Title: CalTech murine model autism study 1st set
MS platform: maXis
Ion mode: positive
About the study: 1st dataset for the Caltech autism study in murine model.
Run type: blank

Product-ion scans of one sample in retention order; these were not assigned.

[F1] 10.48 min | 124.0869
No.,m/z,I(rel)
1,116.964,1
2,124.087,100

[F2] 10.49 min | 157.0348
No.,m/z,I(rel)
1,79.021,100
2,80.023,4
3,81.069,4
4,97.101,5
5,115.965,16
6,116.016,3
7,127.078,4
8,135.973,5
9,139.034,4
10,139.110,3

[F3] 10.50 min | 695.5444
No.,m/z,I(rel)
1,81.070,5
2,159.108,5
3,179.147,5
4,242.952,4
5,243.206,5
6,282.284,7
7,283.281,4
8,307.121,4
9,383.253,5
10,403.269,5
11,455.292,4
12,509.478,5
13,524.495,4
14,603.214,5
15,692.450,9
16,693.526,87
17,693.840,5
18,695.542,100

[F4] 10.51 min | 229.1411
No.,m/z,I(rel)
1,90.966,10
2,90.978,9
3,100.078,10
4,142.989,8
5,177.952,9
6,182.115,5
7,182.878,10
8,182.898,9
9,184.888,8
10,186.985,10
11,195.139,7
12,198.034,5
13,204.992,10
14,210.988,7
15,229.142,100

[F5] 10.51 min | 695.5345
No.,m/z,I(rel)
1,165.083,8
2,179.000,6
3,239.245,6
4,282.279,9
5,338.233,7
6,365.960,6
7,369.330,6
8,450.375,9
9,525.856,6
10,581.250,6
11,595.541,7
12,692.375,10
13,692.484,12
14,692.516,13
15,693.342,6
16,693.427,13
17,693.532,100
18,693.643,6

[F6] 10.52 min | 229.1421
No.,m/z,I(rel)
1,132.991,100
2,133.061,65
3,144.029,55
4,147.952,58
5,149.072,55
6,186.983,74
7,202.903,74
8,214.082,42

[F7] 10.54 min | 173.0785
No.,m/z,I(rel)
1,90.980,7
2,96.051,10
3,122.020,10
4,130.063,10
5,145.101,17
6,153.941,10
7,173.078,100

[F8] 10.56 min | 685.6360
No.,m/z,I(rel)
1,121.014,14
2,137.011,18
3,153.007,15
4,171.012,54
5,172.014,13
6,174.022,11
7,337.304,12
8,358.280,11
9,391.305,100
10,392.304,23
11,407.303,43
12,453.477,13
13,585.485,13
14,635.525,13
15,643.580,51
16,644.599,25
17,645.572,14
18,685.630,84

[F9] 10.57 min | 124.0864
No.,m/z,I(rel)
1,83.060,1
2,124.087,100

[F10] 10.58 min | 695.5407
No.,m/z,I(rel)
1,171.015,6
2,185.119,3
3,240.980,3
4,255.215,3
5,289.212,3
6,312.235,3
7,315.270,3
8,350.246,4
9,384.045,4
10,407.307,6
11,436.183,3
12,587.367,3
13,674.609,3
14,677.534,4
15,692.501,6
16,693.464,8
17,693.530,61
18,695.545,100

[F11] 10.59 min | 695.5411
No.,m/z,I(rel)
1,97.103,4
2,99.081,5
3,109.106,4
4,190.901,4
5,282.288,4
6,369.288,4
7,383.328,6
8,411.276,5
9,425.799,5
10,449.339,4
11,569.459,4
12,676.745,5
13,692.415,7
14,692.516,16
15,692.695,4
16,692.963,6
17,693.532,85
18,695.543,100

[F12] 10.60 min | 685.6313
No.,m/z,I(rel)
1,117.090,11
2,121.013,19
3,137.008,20
4,138.011,11
5,155.022,29
6,171.012,68
7,172.012,13
8,221.101,12
9,391.304,38
10,392.307,18
11,407.280,11
12,407.304,14
13,643.591,38
14,644.587,30
15,645.593,30
16,682.578,17
17,683.653,12
18,685.633,100

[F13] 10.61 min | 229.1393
No.,m/z,I(rel)
1,81.062,6
2,130.086,8
3,145.953,4
4,148.083,6
5,155.080,8
6,157.123,6
7,162.913,5
8,175.131,6
9,184.886,13
10,185.104,8
11,187.068,8
12,189.112,9
13,190.000,6
14,190.902,6
15,196.977,8
16,211.130,9
17,223.971,6
18,229.142,100

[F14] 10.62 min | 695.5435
No.,m/z,I(rel)
1,137.007,3
2,166.108,3
3,185.132,4
4,245.064,3
5,368.271,4
6,383.328,6
7,483.978,4
8,487.313,4
9,570.665,3
10,652.361,4
11,675.599,4
12,676.630,4
13,678.559,4
14,692.510,11
15,693.380,5
16,693.529,73
17,693.678,4
18,695.542,100

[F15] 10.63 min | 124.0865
No.,m/z,I(rel)
1,123.093,13
2,123.114,2
3,123.960,6
4,124.086,100

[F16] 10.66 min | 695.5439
No.,m/z,I(rel)
1,80.053,4
2,93.070,4
3,99.079,3
4,119.101,3
5,171.013,5
6,175.145,3
7,195.148,3
8,263.869,7
9,449.345,4
10,525.429,3
11,616.429,3
12,641.942,3
13,693.228,4
14,693.405,4
15,693.434,5
16,693.474,8
17,693.527,73
18,695.542,100

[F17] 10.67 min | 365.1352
No.,m/z,I(rel)
1,79.020,5
2,90.976,3
3,97.101,4
4,168.068,3
5,170.996,3
6,184.889,4
7,207.062,4
8,211.028,4
9,226.951,5
10,252.754,4
11,300.879,3
12,307.178,3
13,331.224,4
14,350.165,3
15,360.702,3
16,363.174,5
17,363.220,4
18,365.135,100

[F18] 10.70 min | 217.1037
No.,m/z,I(rel)
1,80.947,35
2,133.938,8
3,138.067,9
4,153.940,11
5,173.092,9
6,176.954,14
7,212.927,8
8,217.105,100

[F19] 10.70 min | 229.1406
No.,m/z,I(rel)
1,82.029,5
2,88.972,4
3,123.109,6
4,128.086,9
5,148.082,6
6,167.059,6
7,184.891,16
8,191.036,9
9,201.148,5
10,203.938,4
11,204.986,9
12,229.140,100

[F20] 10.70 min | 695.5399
No.,m/z,I(rel)
1,111.119,5
2,155.077,4
3,168.043,5
4,179.018,5
5,282.279,7
6,303.962,7
7,308.202,6
8,358.983,5
9,397.317,9
10,485.309,6
11,510.873,5
12,588.085,6
13,639.573,5
14,692.519,16
15,693.328,5
16,693.449,6
17,693.531,100
18,695.540,90

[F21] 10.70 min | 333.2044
No.,m/z,I(rel)
1,80.048,12
2,91.056,21
3,101.040,15
4,107.068,9
5,203.876,11
6,220.042,11
7,220.085,17
8,230.045,16
9,257.113,14
10,257.962,16
11,260.231,9
12,272.074,15
13,282.839,9
14,288.889,16
15,290.073,9
16,314.040,9
17,331.202,18
18,333.202,100

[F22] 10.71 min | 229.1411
No.,m/z,I(rel)
1,99.077,8
2,119.975,11
3,149.067,6
4,158.966,6
5,163.966,11
6,178.962,14
7,184.890,6
8,186.983,7
9,189.115,6
10,211.125,14
11,229.139,100

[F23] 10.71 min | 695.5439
No.,m/z,I(rel)
1,282.247,3
2,297.104,3
3,305.870,4
4,341.275,3
5,369.214,3
6,407.311,8
7,449.353,7
8,485.299,3
9,600.380,3
10,648.994,3
11,692.505,15
12,692.616,4
13,693.445,3
14,693.532,75
15,693.628,4
16,693.674,5
17,693.974,4
18,695.544,100

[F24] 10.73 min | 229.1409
No.,m/z,I(rel)
1,80.941,5
2,102.093,5
3,118.066,6
4,121.100,6
5,126.128,4
6,131.005,4
7,145.046,12
8,163.965,5
9,187.990,6
10,188.978,3
11,189.109,5
12,195.135,3
13,200.968,5
14,204.964,7
15,211.118,6
16,215.095,6
17,219.882,6
18,229.141,100

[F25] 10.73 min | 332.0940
No.,m/z,I(rel)
1,77.007,17
2,91.055,20
3,105.036,20
4,124.087,15
5,135.026,24
6,144.066,13
7,180.922,19
8,199.136,14
9,207.122,30
10,209.001,13
11,234.071,19
12,240.270,29
13,272.111,14
14,284.818,24
15,289.966,15
16,314.227,16
17,315.092,15
18,332.094,100

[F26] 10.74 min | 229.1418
No.,m/z,I(rel)
1,110.071,7
2,148.090,6
3,163.963,4
4,169.152,4
5,181.973,4
6,182.894,6
7,187.104,5
8,189.110,5
9,194.010,4
10,201.037,4
11,226.997,2
12,229.138,100

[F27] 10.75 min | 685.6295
No.,m/z,I(rel)
1,137.007,26
2,138.014,29
3,153.009,20
4,155.022,45
5,171.011,38
6,390.305,17
7,391.299,23
8,407.307,38
9,643.591,51
10,644.587,49
11,645.584,21
12,667.481,18
13,667.572,21
14,670.508,20
15,682.548,24
16,682.864,20
17,683.500,30
18,685.632,100

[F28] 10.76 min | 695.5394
No.,m/z,I(rel)
1,126.101,3
2,164.994,4
3,166.125,3
4,171.015,7
5,235.243,6
6,253.270,3
7,265.206,4
8,299.251,5
9,321.219,5
10,335.301,4
11,396.220,4
12,449.340,6
13,583.350,4
14,692.066,4
15,692.516,8
16,693.451,6
17,693.532,100
18,695.543,98

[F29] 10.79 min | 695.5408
No.,m/z,I(rel)
1,177.163,3
2,186.121,6
3,203.185,4
4,211.000,4
5,212.261,4
6,215.154,3
7,233.173,4
8,247.010,4
9,365.256,3
10,449.356,5
11,464.412,3
12,611.086,3
13,653.407,3
14,679.555,3
15,692.511,5
16,693.473,9
17,693.528,93
18,695.544,100

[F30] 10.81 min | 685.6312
No.,m/z,I(rel)
1,121.012,18
2,137.006,75
3,153.003,81
4,171.013,87
5,391.309,77
6,392.310,27
7,407.296,23
8,408.303,46
9,467.335,18
10,643.588,100
11,644.596,63
12,667.425,24
13,667.584,18
14,668.586,20
15,675.348,16
16,683.495,19
17,683.592,18
18,685.631,88

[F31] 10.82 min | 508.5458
No.,m/z,I(rel)
1,82.978,7
2,111.080,5
3,168.066,5
4,210.962,7
5,239.123,6
6,256.257,11
7,267.154,6
8,272.903,5
9,306.890,7
10,323.365,6
11,342.793,6
12,347.098,5
13,394.844,6
14,465.381,5
15,479.432,6
16,505.302,5
17,505.468,6
18,508.551,100

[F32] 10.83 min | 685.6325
No.,m/z,I(rel)
1,121.011,17
2,137.008,19
3,153.004,34
4,155.018,16
5,156.015,20
6,171.014,77
7,265.185,15
8,373.276,20
9,389.290,12
10,391.310,91
11,392.309,21
12,407.305,18
13,409.293,13
14,643.588,82
15,644.589,50
16,645.593,14
17,683.576,17
18,685.629,100

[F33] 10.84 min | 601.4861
No.,m/z,I(rel)
1,180.978,5
2,194.994,10
3,196.979,4
4,197.010,12
5,198.012,4
6,198.989,6
7,201.006,4
8,210.990,5
9,213.005,15
10,214.986,9
11,229.001,22
12,230.001,4
13,231.016,7
14,247.013,6
15,267.087,7
16,281.105,7
17,599.393,4
18,601.485,100

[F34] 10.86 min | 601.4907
No.,m/z,I(rel)
1,179.001,11
2,180.979,5
3,194.996,14
4,195.999,5
5,196.976,5
6,197.009,13
7,198.988,7
8,210.990,9
9,213.005,16
10,214.007,5
11,214.984,7
12,228.999,17
13,230.005,4
14,232.996,5
15,247.011,9
16,267.091,4
17,281.115,4
18,601.486,100

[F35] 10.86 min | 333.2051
No.,m/z,I(rel)
1,89.060,17
2,119.081,11
3,125.099,15
4,155.084,11
5,163.904,15
6,176.897,16
7,182.044,13
8,188.057,16
9,240.269,13
10,255.035,14
11,255.184,13
12,277.159,12
13,289.156,12
14,290.168,12
15,296.076,19
16,314.087,30
17,330.818,15
18,333.204,100

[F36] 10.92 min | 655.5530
No.,m/z,I(rel)
1,137.010,9
2,153.003,33
3,155.019,17
4,171.014,100
5,172.020,9
6,173.009,9
7,189.025,11
8,389.287,12
9,407.300,55
10,408.302,23
11,409.275,9
12,409.298,9
13,635.521,15
14,637.549,27
15,638.541,35
16,641.568,10
17,653.534,45
18,655.552,74

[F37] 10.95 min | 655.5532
No.,m/z,I(rel)
1,137.010,15
2,153.002,19
3,171.013,72
4,325.254,12
5,326.264,7
6,389.286,17
7,391.299,6
8,403.272,7
9,407.302,58
10,408.298,20
11,409.311,12
12,635.511,10
13,637.543,45
14,638.554,15
15,639.544,19
16,641.567,7
17,653.534,56
18,655.554,100

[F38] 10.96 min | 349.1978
No.,m/z,I(rel)
1,116.962,12
2,151.071,9
3,156.071,12
4,174.951,12
5,179.033,12
6,209.078,8
7,210.990,10
8,219.086,7
9,251.174,12
10,288.875,7
11,288.973,11
12,292.149,7
13,293.172,8
14,305.217,4
15,306.927,12
16,347.173,8
17,349.199,100

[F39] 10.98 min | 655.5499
No.,m/z,I(rel)
1,118.999,18
2,123.114,15
3,137.008,28
4,153.003,49
5,155.016,45
6,171.013,53
7,173.010,17
8,325.238,14
9,407.302,90
10,408.307,29
11,409.304,14
12,619.523,14
13,635.531,26
14,637.537,100
15,638.543,19
16,641.570,23
17,653.530,45
18,655.548,88

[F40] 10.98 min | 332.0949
No.,m/z,I(rel)
1,83.052,12
2,121.103,14
3,124.090,10
4,140.064,9
5,154.007,18
6,165.091,11
7,202.079,10
8,226.067,9
9,227.023,9
10,234.882,7
11,255.047,10
12,289.122,17
13,292.828,7
14,299.121,7
15,308.897,14
16,309.883,8
17,314.081,30
18,332.097,100

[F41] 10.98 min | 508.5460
No.,m/z,I(rel)
1,84.081,3
2,113.132,4
3,190.899,4
4,211.138,3
5,248.173,3
6,256.262,7
7,257.272,4
8,278.104,3
9,280.966,5
10,305.716,4
11,340.357,3
12,366.892,3
13,372.829,5
14,378.130,4
15,447.233,3
16,466.878,4
17,506.548,5
18,508.543,100

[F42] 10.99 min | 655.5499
No.,m/z,I(rel)
1,137.006,11
2,153.003,19
3,155.018,15
4,171.014,50
5,172.015,8
6,173.008,7
7,389.292,7
8,407.259,9
9,407.300,52
10,408.300,21
11,635.512,6
12,637.541,29
13,638.538,10
14,639.539,9
15,640.528,8
16,641.570,11
17,653.526,45
18,655.549,100

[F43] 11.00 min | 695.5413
No.,m/z,I(rel)
1,117.088,5
2,166.128,4
3,171.016,7
4,282.268,5
5,296.992,4
6,354.968,4
7,383.328,4
8,399.244,5
9,407.295,9
10,493.062,4
11,520.512,5
12,680.557,5
13,692.461,7
14,692.522,6
15,693.529,70
16,693.612,7
17,693.644,5
18,695.541,100

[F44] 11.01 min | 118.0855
No.,m/z,I(rel)
1,76.936,4
2,118.085,100

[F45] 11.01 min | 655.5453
No.,m/z,I(rel)
1,137.010,13
2,153.004,20
3,155.019,29
4,171.014,60
5,172.014,11
6,323.239,15
7,325.252,10
8,389.292,11
9,407.298,66
10,408.306,23
11,409.297,10
12,635.524,10
13,637.543,39
14,638.541,19
15,639.554,10
16,641.574,18
17,653.535,49
18,655.549,100

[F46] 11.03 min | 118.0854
No.,m/z,I(rel)
1,116.938,6
2,116.972,13
3,117.066,6
4,117.962,14
5,118.085,100

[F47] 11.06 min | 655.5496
No.,m/z,I(rel)
1,137.009,8
2,153.002,19
3,155.021,16
4,157.016,8
5,171.015,28
6,172.011,7
7,325.252,9
8,326.260,6
9,407.301,59
10,408.303,11
11,409.292,8
12,635.535,8
13,637.541,43
14,638.543,19
15,639.550,10
16,641.562,9
17,653.541,41
18,655.547,100

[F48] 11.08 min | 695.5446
No.,m/z,I(rel)
1,175.135,4
2,181.099,4
3,190.904,6
4,214.983,4
5,282.287,4
6,378.240,4
7,384.341,3
8,407.299,4
9,505.972,4
10,663.552,5
11,676.610,4
12,676.643,4
13,692.462,4
14,692.501,5
15,692.583,4
16,693.523,68
17,693.914,3
18,695.544,100

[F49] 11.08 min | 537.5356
No.,m/z,I(rel)
1,171.016,7
2,249.006,4
3,254.247,4
4,264.268,18
5,281.272,8
6,281.299,20
7,282.278,100
8,283.285,34
9,285.067,5
10,299.309,32
11,300.282,4
12,300.329,4
13,424.948,5
14,457.368,4
15,520.511,6
16,534.559,4
17,535.385,9
18,537.540,56

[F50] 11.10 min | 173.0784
No.,m/z,I(rel)
1,125.965,8
2,126.968,8
3,128.141,9
4,130.060,20
5,131.948,6
6,133.072,7
7,139.987,8
8,151.940,12
9,167.971,6
10,173.078,100

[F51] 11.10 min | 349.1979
No.,m/z,I(rel)
1,111.000,12
2,149.076,9
3,154.971,11
4,155.001,10
5,169.040,11
6,173.065,13
7,184.879,11
8,218.102,10
9,248.995,11
10,250.115,11
11,261.026,14
12,293.132,10
13,301.888,11
14,306.979,11
15,310.294,11
16,339.720,13
17,347.181,28
18,349.198,100

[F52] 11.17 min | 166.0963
No.,m/z,I(rel)
1,124.052,6
2,124.078,14
3,125.084,18
4,137.087,13
5,138.096,7
6,147.928,5
7,149.056,9
8,149.087,9
9,150.064,7
10,166.097,100

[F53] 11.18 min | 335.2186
No.,m/z,I(rel)
1,80.948,9
2,83.082,7
3,128.955,7
4,148.934,13
5,155.940,7
6,190.945,11
7,230.871,10
8,266.125,10
9,267.976,7
10,287.049,13
11,295.895,8
12,300.295,8
13,301.229,8
14,317.202,8
15,333.087,19
16,333.124,9
17,333.205,59
18,335.216,100

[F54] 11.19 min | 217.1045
No.,m/z,I(rel)
1,90.976,9
2,92.060,9
3,92.903,4
4,114.048,7
5,129.954,9
6,143.107,8
7,157.121,27
8,174.958,13
9,175.097,8
10,175.971,9
11,176.079,8
12,181.155,11
13,195.958,9
14,217.103,100

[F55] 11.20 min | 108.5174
No.,m/z,I(rel)
1,74.937,53
2,81.074,100
3,98.013,69
4,98.950,25
5,102.057,49

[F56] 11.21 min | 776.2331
No.,m/z,I(rel)
1,167.055,45
2,223.065,67
3,225.042,38
4,281.052,28
5,285.007,53
6,297.080,25
7,299.061,100
8,355.068,95
9,356.069,44
10,359.028,84
11,371.101,98
12,372.097,29
13,373.102,23
14,429.083,44
15,445.123,52
16,446.127,33
17,503.109,31
18,776.242,34

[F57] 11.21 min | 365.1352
No.,m/z,I(rel)
1,112.034,6
2,117.091,5
3,125.128,5
4,138.055,5
5,145.103,6
6,153.961,8
7,162.825,4
8,172.033,9
9,217.031,6
10,219.243,6
11,243.105,5
12,243.216,4
13,252.882,7
14,254.999,5
15,336.168,10
16,363.189,7
17,363.252,5
18,365.138,100

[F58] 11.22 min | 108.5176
No.,m/z,I(rel)
1,80.946,36
2,97.014,58
3,98.011,100
4,98.946,27
5,107.017,67

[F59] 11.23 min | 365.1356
No.,m/z,I(rel)
1,79.022,3
2,114.877,4
3,117.063,3
4,155.021,4
5,172.985,3
6,197.015,3
7,225.203,5
8,229.004,3
9,305.312,3
10,320.162,3
11,320.862,3
12,323.199,4
13,327.238,4
14,332.697,5
15,333.686,4
16,345.139,3
17,363.169,10
18,365.137,100

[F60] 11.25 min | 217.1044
No.,m/z,I(rel)
1,136.087,6
2,157.161,8
3,174.091,6
4,175.102,7
5,177.114,7
6,194.965,7
7,200.918,8
8,217.103,100
